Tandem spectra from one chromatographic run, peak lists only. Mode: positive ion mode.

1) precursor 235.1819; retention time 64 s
113.962	31
124.088	30
129.104	30
135.106	30
140.967	30
153.930	37
154.988	34
160.921	41
165.903	30
176.975	35
181.926	32
183.917	79
187.002	38
188.978	41
198.920	87
200.929	100
203.910	35
203.944	46
216.932	33
218.941	47
219.938	36
222.946	35

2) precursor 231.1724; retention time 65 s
106.966	49
114.952	34
130.967	37
134.946	34
144.903	34
150.911	40
155.919	39
158.936	44
161.912	39
164.926	53
168.928	60
182.983	34
184.986	37
192.016	40
192.963	43
193.957	40
194.947	35
199.928	100
200.925	43
201.951	40
206.933	35
215.065	38

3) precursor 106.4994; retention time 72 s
96.994	74
97.996	71
103.909	100

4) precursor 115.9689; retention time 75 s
97.989	100
104.952	98

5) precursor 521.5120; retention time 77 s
357.878	62
371.181	58
372.259	49
389.813	92
392.867	53
393.871	47
395.488	100
402.361	58
417.865	48
424.490	51
426.468	50
428.950	48
433.857	51
435.349	50
436.842	50
436.872	49
437.829	76
442.995	50
443.498	61
446.866	47
459.819	60
496.849	49

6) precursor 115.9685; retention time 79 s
97.993	69
98.494	26
98.962	78
110.975	100

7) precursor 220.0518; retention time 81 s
88.963	48
97.996	49
101.956	46
110.071	57
116.931	100
130.979	46
131.985	43
134.939	93
139.011	51
143.017	54
143.949	60
149.011	40
152.954	98
160.939	54
163.972	50
166.041	41
166.942	43
170.966	46
192.957	69
198.072	50
210.906	41
212.919	42

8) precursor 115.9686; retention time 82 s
97.961	100
97.993	57
98.069	23
98.956	52
104.944	49
107.993	65

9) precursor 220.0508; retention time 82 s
84.960	43
101.952	58
114.950	38
116.910	40
116.932	39
117.001	37
117.935	34
118.948	63
122.949	38
125.984	37
133.018	35
134.942	90
138.983	32
146.062	32
152.955	100
160.944	51
169.946	53
170.964	82
177.978	32
185.961	35
194.906	37
200.009	49

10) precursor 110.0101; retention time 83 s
94.976	45
97.989	31
100.950	100

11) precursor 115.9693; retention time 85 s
97.993	66
110.969	96
115.968	100

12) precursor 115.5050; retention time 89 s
97.993	100
106.966	63
110.973	90
111.076	24

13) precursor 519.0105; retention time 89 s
215.065	56
373.889	54
387.863	58
388.906	62
392.865	62
395.488	64
395.995	53
405.855	54
412.330	63
422.982	61
424.496	66
441.480	71
450.521	59
451.493	77
451.818	57
453.851	63
470.848	65
474.803	55
480.495	93
497.324	68
498.498	100
507.499	60

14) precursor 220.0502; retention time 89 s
98.958	25
101.948	23
102.017	27
110.975	32
116.934	27
122.945	30
123.027	37
132.003	27
134.943	100
140.963	31
148.931	36
152.934	28
152.952	61
158.978	29
179.996	31
183.934	26
186.942	26
197.943	30
204.960	35
206.902	32
212.884	29
218.011	23

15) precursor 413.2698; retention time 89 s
252.879	42
261.879	43
269.062	45
274.899	68
289.845	47
297.904	46
308.911	73
311.844	42
311.889	43
314.853	45
316.139	49
318.237	44
332.869	42
335.877	46
338.920	48
347.399	51
350.886	46
352.880	63
359.884	51
370.878	100
377.821	43
385.214	42

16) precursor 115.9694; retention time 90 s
97.993	100
98.470	60
110.975	60

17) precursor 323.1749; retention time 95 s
103.054	37
113.071	59
120.081	100
122.106	37
143.097	34
166.087	53
212.115	35
216.896	39
225.890	38
226.896	37
230.929	47
234.939	34
235.914	38
242.903	35
245.872	41
250.883	34
270.896	34
270.921	34
271.919	36
292.899	32
301.901	32
308.909	37

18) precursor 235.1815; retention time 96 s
133.901	47
149.904	55
158.919	49
167.921	45
176.992	52
181.918	98
182.915	46
191.944	56
196.911	47
198.920	97
199.928	52
200.929	61
200.951	100
208.931	53
210.923	52
214.951	55
216.923	67
217.940	52
218.945	71
219.949	52
221.934	52
230.932	69

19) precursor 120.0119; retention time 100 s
106.066	100
115.125	5
116.930	35

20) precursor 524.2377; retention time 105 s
133.060	31
171.046	35
230.080	31
249.164	100
250.160	37
251.111	31
279.099	90
280.102	31
345.899	42
355.315	34
357.390	35
365.872	31
366.263	32
376.120	31
377.902	38
390.364	33
398.864	40
407.800	35
413.143	31
415.505	32
429.783	34
476.805	34

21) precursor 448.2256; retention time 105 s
244.126	100
244.148	36
246.143	28
252.152	30
272.878	29
330.899	28
334.906	28
342.844	35
344.357	29
351.876	31
354.213	36
359.831	28
359.873	30
361.918	31
370.885	65
372.251	29
377.384	29
388.899	33
396.371	31
396.871	31
412.367	29
431.113	33

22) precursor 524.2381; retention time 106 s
133.063	29
136.077	98
137.081	30
203.066	27
207.111	26
231.063	53
249.161	100
253.912	29
279.099	46
349.874	34
371.825	35
388.887	30
390.840	30
395.132	30
399.826	30
408.806	32
410.852	26
417.845	27
418.475	26
452.512	27
464.882	28
469.829	33

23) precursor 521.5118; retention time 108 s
248.092	100
249.165	35
383.310	37
392.186	84
394.887	40
395.476	35
396.851	36
400.881	37
403.000	36
423.019	35
424.498	71
425.856	38
432.486	38
442.495	54
443.858	38
445.857	34
446.865	66
451.493	38
456.815	36
471.483	36
504.070	40
507.207	33

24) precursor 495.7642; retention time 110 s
127.087	55
155.083	83
241.935	43
252.133	33
359.831	34
370.198	61
383.201	77
400.853	39
401.375	33
402.333	31
402.852	35
408.363	38
413.365	42
418.736	38
419.227	100
419.725	31
420.746	38
433.848	41
464.718	36
467.250	45
472.188	33
495.764	49

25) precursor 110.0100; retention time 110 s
97.992	100

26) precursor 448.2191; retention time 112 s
155.081	80
224.112	42
244.143	42
258.160	42
290.893	42
292.916	40
294.867	46
323.163	40
324.047	45
351.145	39
352.877	56
356.870	47
364.813	45
370.882	100
372.904	54
377.109	52
382.870	59
388.892	46
397.870	44
405.188	41
407.700	43
446.320	45

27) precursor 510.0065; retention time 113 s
166.999	51
217.160	46
329.888	46
356.344	50
366.373	47
366.872	66
369.829	55
370.881	57
375.303	49
386.950	46
388.894	47
392.190	51
395.888	71
406.218	54
425.331	53
427.949	60
429.837	52
448.984	46
463.034	52
505.103	59
507.259	100
507.745	58

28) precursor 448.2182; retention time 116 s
127.085	29
147.077	54
155.084	52
200.987	32
228.104	34
290.838	35
294.904	38
312.913	43
314.139	33
329.913	39
331.360	40
343.840	33
354.882	41
370.886	100
372.102	32
374.085	34
376.321	38
387.843	42
388.897	81
389.884	32
391.115	31
407.877	29

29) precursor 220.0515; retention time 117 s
97.000	19
97.994	20
101.953	20
103.957	19
109.950	26
118.947	19
131.004	24
134.944	100
136.975	19
140.963	18
143.949	21
144.920	20
152.956	55
154.964	24
156.997	18
163.972	27
170.965	23
176.986	19
178.948	27
180.941	19
208.930	19
217.961	26

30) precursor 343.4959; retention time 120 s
199.076	52
200.139	75
204.937	60
210.074	68
244.105	60
251.912	79
255.885	67
264.925	55
267.100	62
267.911	59
274.218	61
292.916	55
295.131	100
298.948	62
305.821	52
306.904	52
307.124	52
309.066	59
310.902	55
313.890	60
315.909	58
325.995	54

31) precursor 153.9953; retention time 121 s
106.001	38
106.964	19
107.083	15
116.933	100
116.984	22
117.930	20
118.942	19
123.066	16
124.013	21
124.972	19
125.980	3
128.023	8
134.060	8
134.944	94
134.997	19
135.045	13
135.946	14
152.135	5

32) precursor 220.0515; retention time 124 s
97.991	18
101.951	19
116.933	61
116.951	25
126.969	21
134.944	100
137.086	19
144.932	18
152.955	22
154.986	18
162.934	18
164.930	23
170.960	23
176.970	26
178.934	20
181.932	18
188.923	19
188.975	21
190.173	22
192.941	25
194.911	26
212.916	19

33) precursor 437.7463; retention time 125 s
98.060	43
127.087	44
136.070	50
155.079	100
224.157	37
283.192	43
300.868	46
301.058	42
301.358	46
307.861	41
308.147	44
323.855	43
333.894	40
338.909	50
339.903	39
357.863	46
359.877	39
368.953	44
369.891	40
376.414	49
390.863	45
394.863	42

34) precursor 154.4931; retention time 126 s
88.950	23
97.958	32
97.998	14
100.954	14
106.962	17
113.961	14
114.990	12
115.005	13
115.970	27
116.933	52
118.920	12
124.854	15
124.974	39
125.975	15
133.981	42
134.942	100
135.946	15
136.951	17
138.953	13
139.011	12
146.978	15
152.953	36

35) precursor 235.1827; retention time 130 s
101.952	91
106.949	55
115.968	50
118.918	53
125.951	52
140.961	71
144.912	50
149.908	59
165.905	55
166.929	55
170.964	53
172.998	52
178.985	69
183.914	100
185.932	62
186.932	53
191.030	52
196.909	62
200.926	98
201.957	57
218.941	83
231.944	50

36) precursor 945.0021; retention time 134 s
140.080	19
159.986	14
324.936	38
546.793	38
644.030	22
664.750	25
681.775	14
720.654	44
725.738	18
746.798	49
751.242	14
785.649	44
792.688	19
799.640	30
932.383	16
942.816	30
944.997	100

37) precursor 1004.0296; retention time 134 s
775.164	17
818.149	13
826.138	13
851.678	8
880.050	10
902.569	13
943.885	13
943.997	100
944.479	5
944.931	8
944.990	28
945.194	12
945.335	11
945.973	14
946.229	6
946.480	6
947.018	11
949.415	6
949.776	6
951.182	6
951.519	9
951.820	10

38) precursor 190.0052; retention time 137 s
105.001	28
108.002	37
114.962	42
116.932	43
123.947	31
127.010	38
134.943	100
136.012	39
141.053	39
144.001	26
148.039	38
152.955	45
160.994	51
168.936	34
170.964	31

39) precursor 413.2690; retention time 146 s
241.002	52
242.937	53
288.927	57
294.918	92
299.895	51
304.052	51
306.382	52
316.855	48
317.836	52
319.833	50
323.123	52
329.844	49
331.234	49
331.905	55
334.860	100
335.062	60
353.876	50
363.856	51
368.881	52
369.875	63
370.888	90
371.886	50

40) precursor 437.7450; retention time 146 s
97.998	57
127.091	100
155.080	100
264.168	42
279.879	40
309.861	44
312.199	47
314.383	51
319.858	38
330.926	48
332.883	40
343.224	39
350.686	44
356.879	45
360.371	46
361.203	40
370.196	39
386.050	40
387.354	46
391.025	41
409.728	39
410.905	44

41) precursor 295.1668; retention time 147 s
101.948	66
119.103	74
121.087	67
129.100	73
134.942	67
136.082	81
140.916	73
158.934	78
186.918	79
187.937	82
189.076	100
194.906	77
202.092	73
209.970	83
210.911	94
233.906	76
240.943	79
242.900	68
248.936	77
261.909	68
278.901	84
282.854	70

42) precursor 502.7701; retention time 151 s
127.087	100
155.085	61
324.656	60
354.172	59
363.085	59
364.965	65
375.380	59
376.862	73
381.213	91
381.407	76
406.853	75
412.031	65
414.815	59
417.478	82
424.735	68
426.842	63
440.481	81
472.257	63
479.280	60
481.103	60
487.230	68
494.757	62

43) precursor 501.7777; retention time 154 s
127.088	41
128.093	36
130.108	42
155.080	46
244.130	86
341.185	100
342.189	35
359.216	42
364.201	36
367.200	36
377.213	43
381.208	38
382.796	41
383.263	37
400.216	36
414.856	41
423.342	39
424.749	39
432.858	36
454.352	36
464.079	39
491.306	42

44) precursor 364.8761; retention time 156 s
129.101	88
169.106	63
198.125	64
227.100	62
228.134	59
235.904	55
250.943	75
270.915	100
271.886	57
278.894	57
281.690	68
284.157	66
287.151	58
287.900	62
296.942	66
297.895	88
303.903	65
305.868	95
323.871	65
340.920	64
342.196	60
342.918	56

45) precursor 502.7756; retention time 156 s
122.062	21
126.051	24
155.081	22
156.088	25
247.121	21
290.910	23
325.690	22
332.684	22
339.888	22
341.185	100
342.185	32
380.902	23
418.488	25
418.850	23
425.864	25
426.933	24
430.241	24
445.869	23
448.908	23
452.800	30
455.893	23
464.238	22

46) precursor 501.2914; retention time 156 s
115.086	34
127.086	34
237.135	32
244.129	48
252.133	47
326.175	32
332.681	32
341.184	100
347.366	39
364.680	32
372.712	39
373.200	31
376.703	32
381.212	67
382.862	43
391.718	32
397.311	34
418.203	38
423.748	37
433.836	34
492.786	59
501.292	100

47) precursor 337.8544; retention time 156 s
110.071	61
127.087	100
142.087	34
166.061	39
192.886	32
207.126	32
210.966	33
236.127	31
244.132	39
265.116	31
269.921	46
272.886	39
274.134	35
281.897	32
284.946	34
291.912	36
292.914	33
294.903	45
297.900	34
300.896	34
304.900	35
321.922	35

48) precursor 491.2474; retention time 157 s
132.097	31
155.087	39
214.134	41
226.122	100
249.137	29
257.129	61
274.871	31
283.154	32
289.155	47
327.877	28
334.152	28
345.688	35
380.172	37
393.713	32
412.472	37
420.350	29
426.777	33
431.700	32
452.415	34
457.279	31
462.238	30
468.278	52

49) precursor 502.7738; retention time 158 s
119.068	24
127.086	22
147.074	32
244.136	22
261.159	25
332.673	24
341.183	100
353.876	25
366.872	25
376.205	32
380.883	23
381.206	26
394.978	22
403.144	23
403.863	23
406.852	24
423.490	25
423.887	28
424.801	36
430.241	26
437.267	22
446.870	23

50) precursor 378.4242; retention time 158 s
98.063	55
129.104	49
154.031	52
169.073	53
226.122	55
282.907	54
294.897	100
310.134	52
312.908	58
318.858	48
321.883	48
324.197	62
329.888	86
335.875	50
336.885	48
338.895	48
339.360	54
358.854	58
359.264	48
360.896	52
371.146	49
372.666	53

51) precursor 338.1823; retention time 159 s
107.054	36
110.073	91
116.077	36
126.054	42
127.089	80
155.081	45
186.122	45
195.120	46
235.117	81
242.063	36
245.116	100
257.055	36
270.926	52
271.778	35
276.927	35
278.908	41
279.906	54
281.897	63
283.179	95
288.897	39
295.900	36
312.914	61

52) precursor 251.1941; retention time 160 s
115.052	47
115.961	51
129.104	92
152.950	55
158.972	54
164.983	53
167.919	86
173.928	52
176.129	74
187.035	52
188.940	54
189.172	49
191.943	89
195.114	50
198.923	51
199.186	48
200.951	88
204.957	50
209.048	48
216.927	100
221.928	50
234.943	68

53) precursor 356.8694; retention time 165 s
127.086	44
129.100	16
130.053	13
147.080	36
155.082	31
161.101	25
162.116	14
167.121	20
186.125	19
195.112	23
224.142	13
227.105	19
244.132	100
245.132	26
252.137	76
253.143	21
283.179	31
299.901	14
312.182	20
321.195	16
349.190	65
350.192	18

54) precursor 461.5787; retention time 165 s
110.075	39
127.086	100
155.083	51
169.062	37
199.070	36
205.124	38
226.121	56
242.137	38
257.128	54
289.140	36
350.828	36
356.029	36
364.847	35
366.184	36
370.207	52
376.352	37
383.147	36
397.299	38
404.244	35
423.203	40
434.230	45
440.657	36

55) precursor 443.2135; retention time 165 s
127.088	44
136.065	50
143.088	31
155.086	61
188.101	57
229.156	100
267.159	31
270.052	37
296.832	35
298.793	32
299.899	40
321.809	68
324.183	31
324.656	33
352.145	32
358.167	35
368.893	49
382.166	33
384.129	33
386.157	54
386.656	34
400.164	33

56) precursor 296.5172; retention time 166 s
115.088	44
120.079	41
129.103	100
141.024	28
143.071	25
163.049	28
170.933	30
183.123	36
188.151	26
216.889	33
220.176	29
222.892	25
225.141	26
228.926	28
245.070	28
252.917	29
256.125	29
257.901	29
265.917	25
271.158	28
275.128	29
279.061	25

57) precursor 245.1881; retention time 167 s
91.055	59
96.089	63
97.989	53
115.007	65
116.933	67
132.104	45
134.940	45
136.012	72
151.049	61
151.086	47
153.069	48
158.086	58
173.931	58
175.907	51
177.018	45
194.914	54
197.037	57
200.945	66
203.918	60
211.913	45
221.926	100
242.931	55

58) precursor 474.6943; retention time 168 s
127.087	100
155.081	59
215.101	43
232.131	27
276.161	27
308.157	26
363.100	26
370.882	26
375.021	30
378.928	25
382.839	27
400.144	27
401.650	26
404.003	28
408.178	26
411.165	44
429.210	33
433.811	26
451.878	32
452.191	25
466.191	41
474.691	47

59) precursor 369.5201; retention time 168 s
120.083	62
127.087	96
129.102	100
141.069	40
195.118	73
202.950	63
245.880	38
246.080	38
251.943	38
260.137	40
268.699	48
273.172	51
276.057	44
277.132	38
298.113	41
300.685	47
315.343	39
318.166	41
328.912	40
330.177	43
349.104	38
355.165	46

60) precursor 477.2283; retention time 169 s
127.085	57
147.074	57
155.082	100
227.882	62
229.111	59
232.132	85
263.101	59
290.018	59
312.192	72
355.214	62
360.874	58
375.091	58
384.847	64
388.333	79
399.082	59
402.223	57
410.665	60
420.979	88
446.887	62
458.165	56
467.185	57
474.942	61

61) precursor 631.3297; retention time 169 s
98.058	40
127.087	89
128.091	36
155.085	84
157.099	58
409.240	37
452.229	40
457.764	100
473.728	36
493.200	36
506.343	35
509.330	35
530.933	48
531.594	34
536.096	34
539.132	35
554.273	40
579.279	40
587.195	35
600.278	36
624.345	37
629.661	42

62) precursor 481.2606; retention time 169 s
127.089	100
129.103	54
137.082	32
234.101	28
282.151	27
284.187	31
324.706	32
325.776	29
336.200	34
365.208	31
365.878	43
372.232	28
377.144	27
384.074	27
387.185	27
400.160	32
402.066	28
404.652	32
405.825	29
406.178	27
412.654	28
478.120	32

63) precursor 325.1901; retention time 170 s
119.092	35
120.080	51
129.102	100
136.077	56
157.135	79
185.097	83
199.111	45
207.102	36
210.074	35
226.117	37
227.105	61
241.160	35
244.923	67
250.921	35
254.045	59
256.159	47
256.918	36
268.184	77
269.124	64
280.943	37
281.924	37
291.789	44

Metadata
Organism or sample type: Homo sapiens
Acquired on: maXis
Preparation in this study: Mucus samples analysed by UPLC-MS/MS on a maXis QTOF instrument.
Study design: Mucus samples from cystic fibrosis patients (paired lung and sinus), non-CF sinusitis patients and healthy controls were profiled by LC-MS/MS. The design allows comparing sample site (lung vs sinus) within patients.
Material: lung mucus (sputum)
Dataset: CF sinusitis samples
Accession: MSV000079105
